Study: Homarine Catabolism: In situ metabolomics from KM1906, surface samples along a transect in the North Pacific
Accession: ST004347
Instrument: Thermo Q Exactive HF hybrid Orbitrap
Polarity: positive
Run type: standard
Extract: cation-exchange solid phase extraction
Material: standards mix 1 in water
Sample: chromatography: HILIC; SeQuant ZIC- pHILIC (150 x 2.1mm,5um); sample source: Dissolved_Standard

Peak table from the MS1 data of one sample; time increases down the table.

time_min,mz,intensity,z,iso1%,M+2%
19.96,201.149,2.8e4,-,-,-
19.96,140.032,2.7e4,-,-,-
19.96,126.092,2.6e4,-,-,-
19.96,112.087,2.5e4,-,-,-
19.97,227.089,2.5e4,-,-,-
19.99,71.050,2.6e4,-,-,-
19.99,186.186,2.5e4,-,-,-
19.99,141.051,2.5e4,-,-,-
19.99,274.994,2.4e4,-,-,-
20.00,60.058,5.9e4,-,-,-
20.00,85.077,4.4e4,-,-,-
20.00,155.070,4.0e4,-,-,-
20.00,241.155,3.3e4,-,-,-
20.00,119.086,3.1e4,-,-,-
20.00,300.290,2.6e4,-,-,-
20.00,304.900,2.5e4,-,-,-
20.00,229.144,2.4e4,-,-,-
20.02,243.196,2.8e4,-,-,-
20.02,102.055,2.8e4,-,-,-
20.02,418.894,2.4e4,-,-,-
20.03,227.258,2.6e4,-,-,-
20.05,125.973,2.8e4,-,-,-
20.05,192.087,2.7e4,-,-,-
20.06,60.058,5.2e4,-,-,-
20.06,156.949,3.3e4,-,-,-
20.06,241.180,3.2e4,-,-,-
20.08,478.865,3.3e4,-,-,-
20.08,241.105,2.5e4,-,-,-
20.08,115.051,2.5e4,-,-,-
20.11,198.149,3.1e4,-,-,-
20.11,170.118,3.0e4,-,-,-
20.11,197.117,2.8e4,-,-,-
20.11,383.400,2.6e4,-,-,-
20.11,225.221,2.5e4,-,-,-
20.12,234.134,3.9e4,-,-,-
20.12,395.920,3.7e4,-,-,-
20.12,154.086,3.4e4,-,-,-
20.12,200.201,2.6e4,-,-,-
20.14,142.996,3.3e4,-,-,-
20.14,170.998,2.9e4,-,-,-
20.14,164.921,2.6e4,-,-,-
20.15,335.945,3.1e4,-,-,-
20.15,187.097,2.6e4,-,-,-
20.17,223.977,2.9e4,-,-,-
20.19,362.929,2.7e4,-,-,-
20.19,227.183,2.4e4,-,-,-
20.22,138.092,2.6e4,-,-,-
20.23,199.054,2.8e4,-,-,-
20.23,138.066,2.5e4,-,-,-
20.23,165.128,2.4e4,-,-,-
20.28,60.058,6.6e4,-,-,-
20.28,253.141,2.5e4,-,-,-
20.29,284.197,3.2e4,-,-,-
20.29,137.046,2.8e4,-,-,-
20.29,211.133,2.4e4,-,-,-
20.31,170.979,2.6e4,-,-,-
20.31,83.086,2.5e4,-,-,-
20.32,336.326,2.7e4,-,-,-
20.32,267.232,2.4e4,-,-,-
20.37,418.894,2.7e4,-,-,-
20.38,229.144,2.6e4,-,-,-
20.38,184.002,2.6e4,-,-,-
20.40,156.949,2.9e4,-,-,-
20.41,60.058,7.1e4,-,-,-
20.41,85.077,4.2e4,-,-,-
20.45,234.134,3.2e4,-,-,-
20.45,134.967,3.0e4,-,-,-
20.46,72.045,3.0e4,-,-,-
20.46,478.865,2.8e4,-,-,-
20.48,201.149,2.7e4,-,-,-
20.48,274.994,2.6e4,-,-,-
20.48,170.154,2.5e4,-,-,-
20.52,142.098,6.7e4,-,-,-
20.55,85.052,6.4e4,-,-,-
20.55,139.050,2.5e4,-,-,-
20.55,243.196,2.5e4,-,-,-
20.55,117.103,2.4e4,-,-,-
20.57,96.045,9.6e4,-,-,-
20.57,120.056,5.8e4,-,-,-
20.57,96.056,5.7e4,-,-,-
20.57,186.185,3.0e4,-,-,-
20.57,198.149,2.9e4,-,-,-
20.57,96.053,2.6e4,-,-,-
20.57,136.076,2.4e4,-,-,-
20.58,85.077,3.6e4,-,-,-
20.58,89.035,3.4e4,-,-,-
20.58,142.086,3.1e4,-,-,-
20.58,144.066,2.7e4,-,-,-
20.60,111.092,7.5e4,-,-,-
20.60,73.077,7.1e4,-,-,-
20.60,69.045,6.8e4,-,-,-
20.60,218.139,6.3e4,-,-,-
20.60,114.067,5.5e4,-,-,-
20.60,147.076,3.4e4,-,-,-
20.60,115.087,3.3e4,-,-,-
20.60,122.072,3.2e4,-,-,-
20.60,138.055,3.1e4,-,-,-
20.60,163.148,3.0e4,-,-,-
20.60,117.066,2.9e4,-,-,-
20.60,140.082,2.8e4,-,-,-
20.60,112.087,2.7e4,-,-,-
20.60,274.274,2.5e4,-,-,-
20.60,100.087,2.5e4,-,-,-
20.60,115.051,2.5e4,-,-,-
20.61,111.117,3.3e4,-,-,-
20.61,98.061,2.6e4,-,-,-
20.63,197.117,2.9e4,-,-,-
20.64,241.180,2.7e4,-,-,-
20.68,197.079,5.7e4,-,-,-
20.68,124.040,3.3e4,-,-,-
20.68,336.326,2.8e4,-,-,-
20.68,191.164,2.5e4,-,-,-
20.68,273.960,2.5e4,-,-,-
20.68,145.108,2.5e4,-,-,-
20.68,102.067,2.5e4,-,-,-
20.68,274.944,2.4e4,-,-,-
20.69,156.102,2.6e4,-,-,-
20.69,225.221,2.6e4,-,-,-
20.69,267.232,2.5e4,-,-,-
20.69,255.969,2.5e4,-,-,-
20.71,60.058,7.5e4,-,-,-
20.71,356.881,2.9e4,-,-,-
20.71,411.989,2.8e4,-,-,-
20.72,149.931,4.5e4,-,-,-
20.72,158.081,2.6e4,-,-,-
20.72,277.098,2.6e4,-,-,-
20.72,170.979,2.5e4,-,-,-
20.74,234.186,3.3e4,-,-,-
20.74,236.917,3.2e4,-,-,-
20.74,241.105,2.4e4,-,-,-
20.74,142.061,2.4e4,-,-,-
20.74,149.014,2.4e4,-,-,-
20.74,103.087,2.4e4,-,-,-
20.75,392.961,4.3e4,-,-,-
20.75,112.076,3.0e4,-,-,-
20.75,213.160,2.8e4,-,-,-
20.77,260.151,2.6e4,-,-,-
20.77,255.196,2.5e4,-,-,-
20.77,160.097,2.5e4,-,-,-
20.78,164.067,4.5e4,-,-,-
20.78,152.972,3.4e4,-,-,-
20.78,338.909,2.7e4,-,-,-
20.78,113.054,2.6e4,-,-,-
20.80,137.133,3.7e4,-,-,-
20.80,261.121,3.1e4,-,-,-
20.81,140.959,3.1e4,-,-,-
20.81,229.144,2.6e4,-,-,-
20.81,145.108,2.4e4,-,-,-
20.83,105.954,1.1e5,-,-,-
20.83,108.045,2.9e4,-,-,-
20.83,411.990,2.7e4,-,-,-
20.83,299.295,2.4e4,-,-,-
20.84,401.887,3.2e4,-,-,-
20.84,180.102,2.6e4,-,-,-
20.84,183.174,2.5e4,-,-,-
20.84,224.100,2.5e4,-,-,-
20.86,478.865,3.1e4,-,-,-
20.86,83.086,2.7e4,-,-,-
20.86,322.186,2.4e4,-,-,-
20.87,536.166,2.6e4,-,-,-
20.87,223.977,2.5e4,-,-,-
20.89,198.149,3.0e4,-,-,-
20.89,96.081,2.5e4,-,-,-
20.90,84.064,3.0e4,-,-,-
20.90,133.101,2.7e4,-,-,-
20.92,162.009,3.3e4,-,-,-
20.92,466.229,2.5e4,-,-,-
20.92,269.035,2.4e4,-,-,-
20.94,269.108,3.7e4,-,-,-
20.94,288.253,3.4e4,-,-,-
20.94,156.027,2.8e4,-,-,-
20.94,152.972,2.6e4,-,-,-
20.94,73.077,2.5e4,-,-,-
20.95,195.175,3.6e4,-,-,-
20.95,102.055,3.2e4,-,-,-
20.95,117.103,2.6e4,-,-,-
20.95,111.044,2.6e4,-,-,-
20.95,135.081,2.4e4,-,-,-
20.97,139.050,2.6e4,-,-,-
20.97,159.102,2.4e4,-,-,-
20.97,277.098,2.4e4,-,-,-
20.98,147.984,1.2e5,-,-,-
20.98,304.248,4.1e4,-,-,-
20.98,170.118,3.1e4,-,-,-
20.98,145.108,2.6e4,-,-,-
20.98,407.932,2.5e4,-,-,-
20.98,197.100,2.5e4,-,-,-
21.00,193.159,3.1e4,-,-,-
21.01,225.185,4.1e4,-,-,-
21.01,146.081,2.9e4,-,-,-
21.01,197.117,2.9e4,-,-,-
21.04,89.060,2.7e4,-,-,-
21.04,115.087,2.5e4,-,-,-
21.06,180.102,3.0e4,-,-,-
21.06,202.144,2.9e4,-,-,-
21.06,131.163,2.9e4,-,-,-
21.06,273.960,2.5e4,-,-,-
21.06,113.054,2.4e4,-,-,-
21.07,269.211,3.1e4,-,-,-
21.07,304.900,2.6e4,-,-,-
21.07,141.127,2.4e4,-,-,-
21.09,60.058,6.4e4,-,-,-
21.09,267.232,2.9e4,-,-,-
21.09,137.046,2.6e4,-,-,-
21.10,234.134,3.7e4,-,-,-
21.10,142.086,2.9e4,-,-,-
21.10,201.112,2.7e4,-,-,-
21.10,125.060,2.7e4,-,-,-
21.10,165.164,2.5e4,-,-,-
21.10,227.183,2.5e4,-,-,-
21.10,149.117,2.4e4,-,-,-
21.12,147.931,4.2e4,-,-,-
21.12,362.928,2.5e4,-,-,-
21.13,383.400,3.1e4,-,-,-
21.13,325.310,2.9e4,-,-,-
21.13,438.843,2.8e4,-,-,-
21.13,86.097,2.5e4,-,-,-
21.15,261.121,2.6e4,-,-,-
21.17,214.180,2.7e4,-,-,-
21.17,243.196,2.4e4,-,-,-
21.17,213.160,2.4e4,-,-,-
21.18,165.128,2.5e4,-,-,-
21.18,99.045,2.4e4,-,-,-
21.20,142.098,5.6e4,-,-,-
21.20,227.089,4.3e4,-,-,-
21.20,245.194,2.5e4,-,-,-
21.21,241.180,2.8e4,-,-,-
21.24,60.058,5.6e4,-,-,-
21.24,165.091,2.8e4,-,-,-
21.26,122.060,2.7e4,-,-,-
21.26,246.099,2.4e4,-,-,-
21.27,85.052,3.8e4,-,-,-
21.27,140.959,2.7e4,-,-,-
21.29,412.889,3.7e4,-,-,-
21.29,202.144,3.1e4,-,-,-
21.29,119.086,2.6e4,-,-,-
21.30,60.058,6.3e4,-,-,-
21.30,496.871,2.9e4,-,-,-
21.30,214.180,2.9e4,-,-,-
21.30,284.197,2.9e4,-,-,-
21.30,152.128,2.5e4,-,-,-
21.32,137.096,3.8e4,-,-,-
21.32,397.915,3.6e4,-,-,-
21.32,141.114,3.0e4,-,-,-
21.32,316.189,2.4e4,-,-,-
21.33,85.077,3.8e4,-,-,-
21.33,108.081,2.5e4,-,-,-
21.33,241.105,2.4e4,-,-,-
21.35,159.102,2.7e4,-,-,-
21.36,201.149,3.2e4,-,-,-
21.36,136.112,2.8e4,-,-,-
21.36,241.155,2.5e4,-,-,-
21.36,273.127,2.5e4,-,-,-
21.38,83.086,2.6e4,-,-,-
21.38,179.143,2.4e4,-,-,-
21.38,228.105,2.4e4,-,-,-
21.39,253.141,2.9e4,-,-,-
21.39,183.175,2.5e4,-,-,-
21.41,422.869,4.4e4,-,-,-
21.41,144.066,3.0e4,-,-,-
21.41,438.842,2.8e4,-,-,-
21.43,156.949,3.1e4,-,-,-
21.43,108.905,3.1e4,-,-,-
21.43,191.164,2.7e4,-,-,-
21.43,366.904,2.5e4,-,-,-
21.44,132.077,7.2e4,-,-,-
21.44,114.067,4.2e4,-,-,-
21.44,229.199,3.4e4,-,-,-
21.44,147.077,3.3e4,-,-,-
21.44,183.063,2.9e4,-,-,-
21.44,108.045,2.6e4,-,-,-
21.44,138.066,2.5e4,-,-,-
21.46,106.905,4.0e4,-,-,-
21.46,230.140,2.5e4,-,-,-
21.46,227.243,2.5e4,-,-,-
21.46,102.055,2.5e4,-,-,-
21.46,224.100,2.4e4,-,-,-
21.47,274.994,3.3e4,-,-,-
21.49,187.097,2.9e4,-,-,-
21.49,325.311,2.6e4,-,-,-
21.50,71.050,2.7e4,-,-,-
21.52,157.086,9.4e4,-,-,-
21.53,271.227,4.7e4,-,-,-
21.53,273.127,2.7e4,-,-,-
21.53,478.865,2.7e4,-,-,-
21.53,273.960,2.7e4,-,-,-
21.53,214.180,2.5e4,-,-,-
21.53,267.232,2.4e4,-,-,-
21.55,188.032,4.4e4,-,-,-
21.55,200.128,3.1e4,-,-,-
21.56,149.133,3.3e4,-,-,-
21.56,151.076,2.4e4,-,-,-
21.58,407.932,2.8e4,-,-,-
21.59,199.169,1.1e5,-,-,-
21.59,239.201,4.0e4,-,-,-
21.59,152.071,2.8e4,-,-,-
21.59,125.060,2.6e4,-,-,-
21.59,162.009,2.5e4,-,-,-
21.59,141.128,2.5e4,-,-,-
21.61,139.123,5.1e4,-,-,-
21.61,132.077,3.4e4,-,-,-
21.61,140.032,2.9e4,-,-,-
21.61,193.159,2.9e4,-,-,-
21.61,209.190,2.8e4,-,-,-
21.62,250.051,4.6e4,-,-,-
21.62,84.064,2.7e4,-,-,-
21.62,144.066,2.6e4,-,-,-
21.64,213.073,1.1e5,-,-,-
21.64,142.086,2.6e4,-,-,-
21.64,227.183,2.5e4,-,-,-
21.66,60.058,5.5e4,-,-,-
21.66,117.103,2.8e4,-,-,-
21.69,171.102,1.1e5,-,-,-
21.69,356.881,3.7e4,-,-,-
21.69,195.121,3.7e4,-,-,-
21.69,280.984,3.5e4,-,-,-
21.69,230.175,3.1e4,-,-,-
21.69,213.160,2.7e4,-,-,-
21.70,109.102,1.1e5,-,-,-
21.70,169.122,6.8e4,-,-,-
21.70,225.110,4.1e4,-,-,-
21.70,164.921,3.6e4,-,-,-
21.70,224.100,3.6e4,-,-,-
21.70,284.197,2.8e4,-,-,-
21.70,179.143,2.7e4,-,-,-
21.72,239.237,3.4e4,-,-,-
21.72,198.149,3.1e4,-,-,-
21.72,285.243,2.6e4,-,-,-
21.73,227.164,3.7e4,-,-,-
21.73,78.956,2.8e4,-,-,-
21.73,166.086,2.7e4,-,-,-
21.75,138.066,3.3e4,-,-,-
21.75,160.097,3.1e4,-,-,-
21.75,138.091,2.9e4,-,-,-
21.75,269.035,2.8e4,-,-,-
21.75,99.045,2.6e4,-,-,-
21.75,89.060,2.4e4,-,-,-
21.80,261.121,2.9e4,-,-,-
21.81,338.909,2.7e4,-,-,-
21.81,274.994,2.6e4,-,-,-
21.81,343.154,2.5e4,-,-,-
21.83,246.170,5.1e4,-,-,-
21.83,352.922,3.6e4,-,-,-
21.83,322.186,2.9e4,-,-,-
21.83,453.881,2.7e4,-,-,-
21.84,236.917,3.7e4,-,-,-
21.84,203.128,2.6e4,-,-,-
21.86,253.141,2.9e4,-,-,-
21.87,241.155,2.5e4,-,-,-
21.89,156.102,3.2e4,-,-,-
21.89,140.959,2.9e4,-,-,-
21.89,144.066,2.7e4,-,-,-
21.90,183.138,6.4e4,-,-,-
21.92,185.154,8.3e4,-,-,-
21.93,149.014,2.5e4,-,-,-
21.93,136.112,2.4e4,-,-,-
